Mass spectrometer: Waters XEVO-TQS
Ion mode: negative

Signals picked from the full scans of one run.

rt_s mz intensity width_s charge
43 136.920 1.6e6 50 -
43 132.597 1.5e6 8 -
45 151.617 2.3e6 12 -
45 219.118 1.8e6 16 -
45 268.596 1.7e6 12 -
45 336.829 1.5e6 12 -
47 213.133 2.3e6 18 -
47 151.817 2.2e6 42 -
47 199.965 2.2e6 50 -
47 200.031 2.2e6 16 -
47 292.737 2.1e6 38 -
47 116.902 2.0e6 24 -
47 187.462 2.0e6 12 -
47 256.825 1.9e6 12 -
47 136.654 1.8e6 20 -
47 264.540 1.7e6 38 -
47 186.598 1.7e6 24 -
49 268.929 2.2e6 18 -
49 232.884 2.1e6 34 -
49 134.592 2.0e6 86 -
49 292.870 1.7e6 26 -
49 187.263 1.3e6 18 -
51 136.521 2.2e6 10 -
51 135.922 2.2e6 40 -
55 615.145 1.8e6 16 -
55 354.652 1.3e6 12 -
57 403.731 2.3e6 22 -
57 403.665 2.2e6 24 -
57 196.108 2.2e6 46 -
57 221.845 2.2e6 14 -
57 586.283 2.1e6 12 -
57 430.133 2.0e6 12 -
59 198.103 2.2e6 14 -
59 219.384 2.1e6 10 -
59 586.150 1.9e6 28 -
59 527.893 1.9e6 24 -
59 401.537 1.8e6 18 -
59 556.090 1.5e6 24 -
61 585.152 2.1e6 16 -
61 219.583 1.8e6 22 -
